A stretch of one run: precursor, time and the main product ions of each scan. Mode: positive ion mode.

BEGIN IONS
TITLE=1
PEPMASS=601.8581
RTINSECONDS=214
89.0586 412
133.0843 440
134.0832 80
177.1133 272
188.1044 85
201.1113 57
210.1181 51
221.1367 66
232.1260 130
254.1438 100
265.1717 57
276.1570 124
298.1689 109
342.1943 59
397.2417 52
407.0120 56
435.2323 75
541.2333 79
550.3185 65
569.3130 50
590.8655 243
591.3699 208
593.3453 278
593.8464 321
594.3506 123
594.8585 79
598.2910 57
599.2304 412
599.3851 210
599.8895 99
600.2351 123
601.8559 999
END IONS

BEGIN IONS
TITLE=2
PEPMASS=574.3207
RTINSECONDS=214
87.0427 122
89.0583 418
103.0377 999
103.0728 92
113.0587 51
117.0886 68
124.0781 128
131.0685 69
133.0846 327
146.0923 72
147.0645 205
162.0892 55
163.0980 72
168.1044 116
175.0989 64
177.1110 269
183.1128 74
184.0984 70
190.1214 62
191.0913 133
206.1143 70
212.1310 70
219.1238 71
221.1388 135
228.1297 91
235.1176 88
236.1229 55
249.1513 64
250.1398 181
272.1554 107
281.1620 65
323.1686 54
571.2716 58
571.8092 178
572.2939 56
572.3167 55
END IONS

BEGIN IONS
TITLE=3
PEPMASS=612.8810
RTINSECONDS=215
87.0435 91
89.0580 292
103.0376 90
133.0850 430
166.0889 71
177.1120 237
188.1009 70
210.1142 96
221.1368 152
232.1290 89
243.1528 111
254.1478 87
265.1654 70
276.1585 41
285.1612 67
295.6923 57
343.1657 62
344.1712 143
345.1759 62
413.2322 44
468.2517 240
469.2549 96
593.3368 226
594.3411 76
604.8682 44
609.3589 65
609.8500 53
611.2563 46
611.3288 999
END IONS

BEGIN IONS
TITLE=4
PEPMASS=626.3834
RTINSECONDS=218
80.0535 52
87.0419 233
89.0585 651
103.0372 384
103.0731 59
131.0699 87
133.0848 802
146.0935 64
147.0660 118
155.1018 137
175.0960 56
177.1113 649
178.1142 60
191.0906 68
195.0917 81
199.1254 178
217.1055 98
221.1374 290
235.1154 78
239.1275 50
243.1521 129
245.9360 64
259.1503 48
261.1339 76
263.1454 76
265.1663 104
287.6815 50
301.1511 100
323.1679 81
619.8751 72
622.9735 51
623.0314 999
623.8680 124
624.0322 308
624.3406 65
624.3812 65
END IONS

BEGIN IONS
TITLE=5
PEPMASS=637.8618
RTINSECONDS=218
87.0422 233
89.0568 574
103.0374 929
117.0897 123
121.0944 119
125.0579 104
131.0674 120
133.0851 999
144.0788 86
147.0632 156
151.0711 118
166.0925 100
175.0947 162
177.1121 795
188.1039 174
199.1315 149
210.1169 140
221.1405 190
222.1416 91
232.1339 131
235.1194 143
239.1433 86
265.1650 126
289.1769 110
309.1945 83
318.2113 80
558.2449 82
626.8509 142
627.3728 80
629.3364 122
630.3215 139
634.8422 82
634.8965 138
635.3228 127
635.3702 306
635.8821 144
END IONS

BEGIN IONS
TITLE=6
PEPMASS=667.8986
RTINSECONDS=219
81.0320 57
89.0569 297
133.0851 567
138.0923 72
144.0774 89
155.1010 65
166.0895 102
177.0908 57
177.1154 80
185.0965 55
188.1042 130
193.0508 136
194.0625 65
221.1472 59
243.1383 52
254.1446 60
262.1281 53
349.1714 57
351.2130 63
355.2122 67
369.2400 57
375.2000 53
469.8856 57
649.3909 53
650.3139 53
656.9121 152
657.4160 89
657.9070 68
659.3869 298
659.8870 251
660.0081 53
660.3887 105
665.4171 159
665.9232 126
666.3771 125
667.8994 999
END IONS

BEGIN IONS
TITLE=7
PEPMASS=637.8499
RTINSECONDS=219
80.0535 78
89.0580 715
103.0382 534
104.0418 70
133.0857 447
134.0890 151
147.0641 226
151.0668 120
173.0789 93
177.1123 416
188.0697 70
193.0450 76
195.0945 90
203.1339 67
206.1129 66
210.1220 65
217.0999 81
221.1392 92
235.1196 142
261.1348 106
265.1709 85
271.1696 65
274.1791 70
302.6772 71
508.2760 62
535.3282 63
583.7772 62
606.1930 72
611.8250 67
629.3224 169
635.3743 151
635.8710 222
637.8530 999
END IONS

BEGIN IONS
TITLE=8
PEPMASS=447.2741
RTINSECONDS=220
80.0531 102
87.0433 158
89.0579 752
102.0661 237
103.0375 180
103.0736 41
124.0792 309
133.0856 999
144.0775 63
146.0925 98
151.0657 42
155.0984 386
165.0681 44
166.0893 92
177.1126 454
178.1143 64
188.1051 70
190.1198 44
195.0908 71
199.1256 66
221.1414 163
243.1550 42
265.1604 66
426.3025 167
427.3050 146
428.3154 98
430.3319 139
445.2061 198
END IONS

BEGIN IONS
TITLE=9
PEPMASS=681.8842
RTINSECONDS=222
81.0333 157
89.0571 320
103.0379 403
123.0842 99
126.0898 100
127.0732 70
133.0841 335
147.0661 168
151.0667 86
159.1024 70
166.0853 70
177.1131 261
191.0875 107
217.1078 70
221.1393 199
235.1208 116
259.1439 94
265.1653 88
277.0948 77
279.1487 76
298.1632 94
345.1424 85
473.1475 82
521.9963 71
536.8703 74
550.3361 96
560.2238 266
619.8165 73
655.3464 71
670.8884 139
673.3628 97
679.3236 113
679.4036 317
679.8925 273
680.3840 97
681.8806 999
END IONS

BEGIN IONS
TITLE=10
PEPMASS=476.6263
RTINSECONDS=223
80.0534 301
87.0410 157
89.0583 859
102.0674 135
103.0374 199
120.0759 57
124.0808 342
133.0848 999
134.0899 72
144.0764 120
146.0935 248
151.0682 54
155.0991 428
164.1050 63
166.0889 189
168.1083 45
175.0943 57
177.1116 457
178.1122 67
188.1025 41
195.0920 77
196.0995 50
199.1247 153
200.1307 45
208.1296 45
210.1164 46
219.1172 43
221.1381 184
223.1562 52
243.1513 71
250.1254 43
265.1694 55
266.1661 44
END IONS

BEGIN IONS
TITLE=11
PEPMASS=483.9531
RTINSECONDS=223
80.0517 136
87.0449 132
89.0583 918
90.0612 81
102.0659 197
103.0376 158
111.0721 49
117.0892 48
122.0639 86
124.0788 142
133.0856 999
134.0897 110
144.0745 254
146.0956 53
155.0996 224
166.0890 82
177.1141 561
178.1118 59
188.1034 245
190.1199 58
195.0901 92
199.1259 230
210.1160 163
221.1343 68
232.1255 70
240.8016 51
243.1490 66
265.1625 57
283.1773 72
298.1724 60
309.1866 63
347.1234 74
394.2211 48
469.2331 50
481.9351 192
482.2630 113
END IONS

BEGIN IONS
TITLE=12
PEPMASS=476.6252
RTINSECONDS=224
80.0520 145
87.0411 104
89.0583 999
102.0682 262
103.0368 116
103.0736 57
111.0689 50
124.0791 291
133.0868 607
134.0925 102
146.0957 184
147.0642 57
155.0977 358
166.0889 42
168.1064 140
173.0726 50
175.0967 105
177.1098 348
188.1027 41
195.0963 53
221.1391 80
239.1200 55
261.1273 43
283.1729 44
291.8313 48
313.1475 45
459.2734 42
END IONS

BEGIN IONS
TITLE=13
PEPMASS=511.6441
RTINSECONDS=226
80.0529 139
87.0426 168
89.0580 999
102.0661 185
103.0354 85
117.0899 117
124.0778 174
131.0695 94
133.0844 979
134.0884 75
144.0763 260
146.0930 180
155.0972 184
166.0906 364
168.0517 64
168.1066 91
175.0977 61
177.1116 869
188.1040 234
189.1082 85
195.0794 61
199.1270 269
210.1174 483
221.1365 213
232.1283 154
243.1490 180
254.1445 77
265.1609 106
276.1645 92
279.1402 69
437.2297 62
452.2170 61
481.2655 79
505.9473 59
508.5953 95
508.9299 65
END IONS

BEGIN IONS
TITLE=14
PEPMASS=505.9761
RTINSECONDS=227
80.0524 225
81.0725 48
87.0422 128
88.1075 42
89.0584 999
102.0668 255
103.0375 253
117.0877 69
124.0820 357
131.0693 105
133.0854 757
135.1181 50
144.0788 69
146.0943 190
151.0625 60
155.0988 462
166.0916 57
168.1049 101
173.0778 150
177.1121 593
188.1049 111
190.1247 41
195.0955 91
199.1215 91
217.1075 48
221.1417 249
237.1417 71
239.1198 43
243.1534 64
283.1420 48
459.2826 41
503.2474 64
503.9147 46
END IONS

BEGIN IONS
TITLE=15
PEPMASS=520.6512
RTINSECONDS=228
80.0535 88
87.0428 174
89.0585 851
102.0658 178
103.0371 136
117.0909 46
124.0805 386
133.0855 999
134.0891 87
144.0769 101
146.0926 165
151.0676 40
155.0997 265
166.0920 99
168.1054 79
173.0804 74
175.0977 124
177.1120 589
178.1186 54
188.1037 59
195.0922 47
199.1279 71
210.1107 42
221.1390 165
239.1215 63
243.1533 88
254.1423 53
255.1285 52
518.2969 41
518.6172 50
END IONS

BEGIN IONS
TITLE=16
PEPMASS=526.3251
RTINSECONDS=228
89.0583 758
102.0668 116
103.0380 184
117.0884 85
120.0817 57
124.0788 170
131.0691 182
133.0849 999
133.9957 53
134.0874 64
143.0793 58
144.0777 245
146.0899 58
155.1023 166
163.0945 58
164.1036 66
166.0903 181
177.1103 389
188.1066 320
190.1344 51
195.0901 92
199.1276 178
210.1158 206
215.1278 163
217.1013 68
221.1392 161
232.1307 56
243.1220 61
243.1519 133
254.1411 71
265.1584 76
287.1496 95
397.2540 62
481.2675 55
494.2702 54
520.9470 53
END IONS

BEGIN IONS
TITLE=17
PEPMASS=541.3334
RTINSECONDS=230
80.0529 181
87.0422 82
89.0577 663
90.0624 63
102.0643 58
103.0379 249
124.0795 305
133.0855 999
135.0820 63
144.0769 226
155.0970 300
166.0940 184
168.1092 98
175.1015 96
177.1110 644
188.1028 124
199.1218 134
203.0674 70
210.1154 200
215.1297 140
217.1107 69
221.1387 308
227.1796 64
243.1526 182
245.1165 74
265.1616 70
277.8177 58
280.1854 86
301.8529 58
303.1743 118
309.1848 101
326.8640 73
437.2331 76
459.0220 63
459.2690 58
535.3140 121
END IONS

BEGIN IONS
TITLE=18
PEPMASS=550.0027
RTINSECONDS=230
80.0528 91
87.0428 133
89.0582 619
102.0664 311
103.0371 149
124.0802 342
131.0672 106
133.0851 999
134.0890 48
144.0760 42
146.0945 172
155.0971 382
164.1027 113
166.0889 123
168.1065 62
173.0781 93
175.0891 50
177.1104 616
178.1122 43
191.1071 44
195.0935 67
199.1240 165
210.1185 89
221.1407 282
232.1334 72
233.0662 65
243.1488 84
265.1646 62
276.1581 100
302.6715 53
309.1903 47
336.2047 45
353.2147 47
503.3001 52
547.2953 122
547.6318 80
END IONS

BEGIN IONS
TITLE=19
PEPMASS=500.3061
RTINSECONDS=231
86.0976 96
89.0553 96
95.0836 102
102.0645 102
103.0391 999
133.0856 327
134.0854 96
147.0644 165
156.0728 99
169.1210 558
170.1262 108
186.0973 108
188.1134 117
195.0903 129
197.0503 99
218.1076 156
218.9644 123
235.1129 216
239.0659 117
249.1509 141
251.0817 99
279.1484 108
291.2182 120
323.1655 111
353.1074 135
407.2621 294
408.2486 111
424.8602 99
431.4586 108
437.2624 123
447.2594 126
457.3069 111
465.2708 300
482.7530 105
497.2574 108
500.3101 246
END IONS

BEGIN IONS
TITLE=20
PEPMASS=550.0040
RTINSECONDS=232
80.0516 216
87.0438 229
89.0577 999
90.0628 157
102.0675 287
103.0370 242
124.0790 427
131.0655 103
133.0854 977
144.0770 146
146.0897 111
147.0645 118
155.0978 317
166.0890 99
168.1056 178
173.0776 277
175.0961 182
177.1128 624
188.1114 90
195.0935 157
199.1277 343
207.1182 124
210.1165 184
221.1361 251
232.1286 92
239.1242 191
243.1492 90
244.1583 90
254.1381 90
265.1640 81
276.1537 94
308.7078 94
411.2195 114
547.3052 157
547.3521 120
547.6075 92
END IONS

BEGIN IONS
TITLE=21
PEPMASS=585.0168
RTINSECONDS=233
86.0950 121
87.0430 196
89.0585 999
98.0648 211
102.0664 367
122.0716 124
124.0787 191
131.0681 269
133.0848 984
134.0928 139
143.0885 139
144.0742 211
155.0988 701
166.0893 153
177.1107 699
188.0572 167
188.1009 459
195.1273 147
199.1277 179
210.1169 240
221.1422 500
232.1276 156
254.1390 150
265.1629 179
300.1895 173
342.1978 127
356.0241 124
389.1617 133
393.2100 225
410.2535 170
448.2923 156
525.2859 254
579.6303 147
579.6890 136
581.6525 133
582.3077 191
END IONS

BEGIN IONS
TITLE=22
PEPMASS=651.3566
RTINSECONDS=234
80.0524 41
81.0324 42
85.0632 36
87.0408 49
115.0719 62
131.0842 65
133.0869 222
143.0715 43
155.1005 42
171.1012 62
175.0961 60
177.1105 68
180.0990 40
181.1052 39
229.1209 48
247.1686 35
254.1675 37
305.1990 37
328.2178 39
386.2384 36
395.7379 36
396.0387 57
399.2622 41
414.4363 42
425.0721 39
433.2602 38
453.2238 44
484.0504 36
495.5175 36
505.5554 39
516.1773 36
589.8627 42
610.3704 38
630.2550 37
649.3382 37
651.3583 999
END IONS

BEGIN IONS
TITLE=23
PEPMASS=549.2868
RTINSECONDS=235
87.0391 33
97.0633 37
102.0591 23
103.0735 25
124.0799 26
132.1040 27
143.0635 24
155.0351 26
157.0991 36
159.0878 30
160.0508 37
173.0020 31
181.1608 27
203.0899 23
232.1217 33
255.1433 27
256.0585 22
267.0248 35
283.1751 30
343.2439 30
397.2591 28
424.1159 28
458.1541 24
479.5594 23
487.3228 35
491.2780 70
505.1930 22
507.2481 36
513.4668 22
533.6798 25
546.3537 25
546.7459 29
547.2473 32
547.3105 58
547.3418 38
549.2906 999
END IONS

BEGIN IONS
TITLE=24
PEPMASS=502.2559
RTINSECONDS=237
87.0425 76
89.0575 69
124.0808 48
133.0868 164
144.0765 73
188.1082 54
202.1733 40
210.1160 57
232.1289 67
239.1233 47
284.1334 51
309.1234 41
345.1454 999
346.1480 220
363.1577 105
364.1570 100
380.1206 46
383.2601 43
428.1710 44
467.2145 46
499.2713 78
499.5146 53
499.7744 43
500.2382 40
500.2885 79
END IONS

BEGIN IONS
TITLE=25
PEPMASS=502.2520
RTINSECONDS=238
87.0409 143
88.0515 46
89.0570 313
102.0636 121
109.0991 47
124.0784 122
133.0612 49
133.0841 316
142.9153 61
146.0923 69
155.1060 54
165.0841 46
177.1124 147
181.1027 72
188.1070 172
190.0959 49
199.1239 133
215.1369 54
221.1418 191
254.1431 57
281.1353 47
282.8034 51
299.1272 111
311.1238 49
317.1433 72
324.0586 47
345.0929 57
345.1458 999
346.1512 200
348.1637 47
363.1682 67
467.2421 53
468.2099 61
499.2831 47
500.2355 51
502.2499 47
END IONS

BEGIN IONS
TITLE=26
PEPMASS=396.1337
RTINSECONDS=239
90.0641 74
125.0984 52
126.0526 58
133.1045 54
147.0035 83
169.0283 69
171.0660 63
173.0752 63
182.0470 620
183.0544 137
184.0326 81
194.0481 267
195.0497 76
195.0887 65
196.0511 54
227.1942 85
233.0822 58
250.1082 262
251.1182 112
252.1039 92
262.0776 74
267.0023 63
275.1159 54
283.0195 56
287.1679 72
289.8577 72
297.1527 60
315.8470 60
328.0737 69
340.1108 65
361.2251 60
367.0064 94
370.7030 72
377.0010 60
393.9667 60
396.1324 999
END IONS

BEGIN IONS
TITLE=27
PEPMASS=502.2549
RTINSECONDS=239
80.0518 79
81.0697 40
87.0430 56
89.0569 177
102.0677 164
124.0793 194
131.0843 57
133.0851 293
155.1012 87
168.1094 78
175.0957 55
177.1101 139
184.0794 46
199.1257 47
213.1401 42
221.1365 41
226.1131 61
265.1721 58
266.1181 49
281.1363 40
284.1225 86
286.1273 63
318.1069 41
345.1439 999
346.1501 204
464.2655 41
495.6896 41
499.2765 49
502.2597 235
END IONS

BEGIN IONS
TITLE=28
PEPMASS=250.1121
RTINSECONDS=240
83.9492 47
131.0911 80
134.0467 100
165.0243 36
167.0269 49
177.0833 36
182.0508 663
183.0506 82
194.0531 109
203.8779 64
230.1900 38
245.9647 36
250.1115 999
END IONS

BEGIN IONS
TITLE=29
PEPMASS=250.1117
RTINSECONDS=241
85.0626 140
115.0540 44
134.0501 51
140.0220 67
147.0850 67
149.0267 48
164.0552 69
181.9416 48
182.0503 433
194.0517 85
237.9395 51
248.0170 71
250.1132 999
END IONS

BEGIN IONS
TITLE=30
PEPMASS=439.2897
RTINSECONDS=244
81.0408 137
84.0818 113
115.0844 80
119.0834 80
124.0747 100
131.0703 999
132.0712 173
133.0627 87
148.0532 80
161.1163 87
179.0989 87
182.1522 80
186.0973 77
189.1299 77
191.0408 83
193.1423 80
197.0995 230
197.1493 93
205.0131 113
219.1310 87
250.8746 87
281.0911 83
293.1834 127
297.2159 80
348.1393 97
362.1565 77
373.1188 103
382.1625 103
403.2097 93
405.7261 117
419.3015 90
420.1858 103
424.2834 256
437.2733 173
437.3020 120
439.2858 529
END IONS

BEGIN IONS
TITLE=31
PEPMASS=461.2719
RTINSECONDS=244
89.0603 40
102.0727 22
107.0903 24
121.0690 23
144.0751 23
170.0802 24
184.1251 30
203.0471 30
204.0631 25
210.1135 23
231.1374 20
253.0333 25
259.1454 24
265.1662 28
267.0343 21
270.2010 22
271.1978 38
318.1573 22
351.0938 21
365.0876 23
386.1185 21
389.2541 340
390.2488 56
405.7475 70
418.1274 25
420.1700 20
441.2680 23
442.3016 27
444.3135 36
446.3253 65
449.8840 31
457.1658 21
458.3565 28
459.2328 24
459.3645 28
461.2721 999
END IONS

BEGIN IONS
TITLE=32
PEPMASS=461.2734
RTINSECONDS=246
79.0530 61
80.0530 61
80.9472 61
84.0779 49
85.0644 68
119.0844 52
126.0886 44
135.0822 76
159.1183 63
174.1376 42
175.1465 47
188.0951 49
199.1441 42
204.0692 59
289.2195 42
293.0429 44
322.1107 44
326.0733 49
326.2234 54
367.1513 51
389.2514 442
390.2640 86
391.2570 73
410.1266 44
413.6927 44
417.1308 44
425.2863 54
433.2152 47
441.2080 44
442.2920 98
445.3119 69
446.3187 63
453.1964 59
459.2310 46
459.2832 47
461.2704 999
END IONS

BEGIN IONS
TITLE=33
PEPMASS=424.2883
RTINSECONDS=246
78.0786 66
81.0683 45
89.0570 62
117.0931 68
128.0723 45
137.0837 40
161.1289 30
168.0897 30
174.0866 38
201.1148 46
206.1057 33
233.1839 40
243.1406 39
246.1162 40
252.1381 34
253.1605 36
258.9790 29
263.1433 34
269.1930 45
272.1426 41
274.9922 30
286.1811 29
309.8065 41
329.2610 34
330.0966 38
343.2211 34
361.2463 39
369.0997 38
381.0995 32
389.1909 34
409.2502 51
410.3087 95
417.1248 46
422.2114 45
422.2661 155
424.2848 999
END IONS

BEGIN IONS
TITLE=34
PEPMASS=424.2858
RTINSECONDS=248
107.0875 80
114.0758 52
116.0674 36
125.0925 33
127.1073 43
133.0992 36
167.0837 43
171.1156 49
183.1076 45
185.1061 40
198.0849 38
199.1215 39
200.1529 36
211.1534 39
226.1070 52
230.1198 110
265.1672 35
270.1453 42
271.1998 39
276.9529 38
291.2336 67
307.0648 38
324.1390 45
327.8237 35
353.2426 46
357.6515 40
381.1005 38
384.1882 39
399.1219 74
401.1093 43
403.1438 38
406.2751 54
410.3003 85
417.1268 36
422.2632 91
424.2850 999
END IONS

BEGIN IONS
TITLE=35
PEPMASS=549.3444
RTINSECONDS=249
102.0676 88
107.0831 117
130.0563 64
136.0818 66
155.1020 97
165.0677 64
177.1091 77
201.1239 66
228.1608 73
241.1614 75
246.1009 81
258.1061 70
271.2497 79
282.0789 68
295.2382 66
299.1762 506
300.1840 999
301.1870 178
308.2059 70
402.0762 64
409.6616 66
419.2485 70
420.1541 64
420.3135 68
421.0835 79
424.2601 143
425.2743 101
448.1343 81
485.3036 73
501.1400 86
511.2662 108
519.7423 64
547.2365 92
547.3309 134
547.8311 92
549.3426 610
END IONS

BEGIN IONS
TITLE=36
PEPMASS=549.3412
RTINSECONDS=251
103.0356 101
126.0897 92
146.1019 107
162.0922 174
164.1100 89
195.0866 95
213.1442 123
215.1388 117
224.1332 104
238.1595 107
259.1618 111
299.1730 999
300.1841 692
301.1852 338
309.1757 98
328.9497 95
352.1014 114
361.7104 123
382.2119 95
387.2075 133
425.2681 278
427.1240 98
427.2711 177
465.1929 111
490.2116 107
499.4719 142
506.9308 123
507.0801 107
520.3665 98
534.2238 114
536.2090 120
537.6874 114
543.3023 120
546.3732 126
547.2734 187
547.3297 446
END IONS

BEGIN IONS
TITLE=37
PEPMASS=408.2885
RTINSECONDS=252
214.1236 112
391.2454 41
406.2744 979
408.2911 999
END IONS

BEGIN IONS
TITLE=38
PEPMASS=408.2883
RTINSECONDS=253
214.1246 143
406.2715 999
408.2874 498
END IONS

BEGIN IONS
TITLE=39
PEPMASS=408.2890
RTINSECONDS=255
214.1226 170
216.1394 119
392.2633 80
406.2735 999
408.2901 918
END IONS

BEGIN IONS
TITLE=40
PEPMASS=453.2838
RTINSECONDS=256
101.0577 63
110.0709 59
135.1159 52
146.0950 68
147.0642 70
157.1134 109
173.0908 59
175.0272 76
175.1196 59
185.0235 57
195.1394 59
203.1305 68
209.1145 57
215.1318 63
218.1646 55
233.1340 59
235.1197 52
235.1663 59
241.1237 63
259.1569 98
277.1511 59
284.1293 70
289.2026 65
313.1323 55
319.1654 52
351.2619 68
394.2498 102
404.2742 63
405.2498 59
415.1235 59
433.1514 83
438.2395 59
440.1860 79
447.7183 76
451.2290 83
453.2797 999
END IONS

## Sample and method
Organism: Homo sapiens
MS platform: maXis impact HD
This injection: material: stool (fecal swab); method: reverse-phase C18 LC-MS, maXis Impact HD qTOF; extract: 90% ethanol-water
Title: American Gut Phase 1 - Metabolomics
Tags: human, stool, fecal, metabolome
